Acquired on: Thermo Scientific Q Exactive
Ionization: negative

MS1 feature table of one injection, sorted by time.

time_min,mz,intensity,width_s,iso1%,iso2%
5.65,121.066,3.4e4,5,-,-
5.65,180.067,3.1e4,8,-,-
5.66,150.002,1.6e5,12,-,-
5.66,437.239,1.5e5,6,21,-
5.66,265.075,1.3e5,5,-,-
5.66,352.213,1.0e5,4,-,-
5.66,391.197,9.4e4,5,-,-
5.66,219.006,8.9e4,11,-,-
5.66,519.347,8.9e4,11,50,-
5.66,275.150,7.7e4,4,-,-
5.66,95.050,7.5e4,6,-,-
5.66,403.233,7.4e4,4,-,-
5.66,403.264,7.1e4,6,-,-
5.66,114.980,7.0e4,14,-,-
5.66,435.223,6.6e4,3,-,-
5.66,149.024,6.4e4,9,-,-
5.66,393.213,6.0e4,4,-,-
5.66,373.187,5.7e4,6,-,-
5.66,417.213,5.6e4,5,-,-
5.66,303.181,5.4e4,4,-,-
5.66,401.218,5.4e4,3,-,-
5.66,535.311,5.2e4,3,-,-
5.66,232.975,4.9e4,11,-,-
5.66,359.171,4.9e4,4,-,-
5.66,235.974,4.9e4,9,-,-
5.66,463.254,4.8e4,3,-,-
5.66,511.275,4.7e4,3,-,-
5.66,289.129,4.6e4,5,-,-
5.66,329.161,4.5e4,5,-,-
5.66,417.249,4.3e4,4,-,-
5.66,167.066,4.2e4,8,-,-
5.66,181.002,4.0e4,3,-,-
5.66,156.067,4.0e4,9,-,-
5.66,331.140,3.9e4,5,-,-
5.66,403.197,3.7e4,4,-,-
5.66,459.260,3.6e4,6,-,-
5.66,361.223,3.5e4,5,-,-
5.66,447.259,3.2e4,3,-,-
5.66,211.134,3.2e4,10,-,-
5.66,385.223,3.1e4,5,-,-
5.66,565.323,2.8e4,5,-,-
5.67,159.965,3.0e5,11,-,-
5.67,73.029,2.8e5,11,-,-
5.67,99.045,1.9e5,6,-,-
5.67,305.160,1.6e5,4,-,-
5.67,317.160,1.5e5,5,-,-
5.67,379.197,1.5e5,5,-,-
5.67,180.957,1.5e5,6,-,-
5.67,168.067,1.2e5,6,-,-
5.67,421.244,1.1e5,5,-,-
5.67,241.108,1.1e5,4,-,-
5.67,333.155,1.1e5,5,-,-
5.67,137.061,9.9e4,5,-,-
5.67,375.202,9.9e4,5,-,-
5.67,299.150,9.8e4,4,-,-
5.67,419.229,9.7e4,5,-,-
5.67,361.187,9.0e4,5,-,-
5.67,205.989,8.3e4,3,-,-
5.67,243.124,7.5e4,9,-,-
5.67,477.270,7.3e4,5,-,-
5.67,461.275,6.9e4,5,-,-
5.67,277.129,6.8e4,5,-,-
5.67,495.281,6.6e4,5,-,-
5.67,433.244,6.6e4,4,-,-
5.67,377.218,6.5e4,6,-,-
5.67,201.077,6.3e4,10,-,-
5.67,204.968,6.3e4,5,-,-
5.67,139.076,6.2e4,5,-,-
5.67,319.176,6.1e4,5,-,-
5.67,273.134,6.0e4,5,-,-
5.67,347.171,6.0e4,5,-,-
5.67,346.260,6.0e4,5,-,-
5.67,122.061,5.7e4,8,-,-
5.67,335.171,5.6e4,4,-,-
5.67,415.234,5.3e4,5,-,-
5.67,389.218,5.1e4,3,-,-
5.67,359.207,5.0e4,5,-,-
5.67,572.860,5.0e4,7,-,-
5.67,387.203,4.9e4,5,-,-
5.67,435.260,4.8e4,4,-,-
5.67,451.255,4.7e4,3,-,-
5.67,315.145,4.5e4,6,-,-
5.67,333.192,4.3e4,3,-,-
5.67,99.047,4.2e4,10,-,-
5.67,124.040,4.2e4,8,-,-
5.67,453.234,4.2e4,4,-,-
5.67,235.121,4.2e4,3,-,-
5.67,261.134,4.1e4,10,-,-
5.67,475.255,4.1e4,5,-,-
5.67,109.030,4.0e4,5,-,-
5.67,379.234,4.0e4,3,-,-
5.67,213.113,4.0e4,4,-,-
5.67,165.055,3.9e4,8,-,-
5.67,90.019,3.8e4,8,-,-
5.67,185.093,3.6e4,4,-,-
5.67,553.322,3.5e4,3,-,-
5.67,239.129,3.2e4,9,-,-
5.67,259.155,3.2e4,5,-,-
5.67,245.139,3.1e4,4,-,-
5.67,289.166,3.1e4,6,-,-
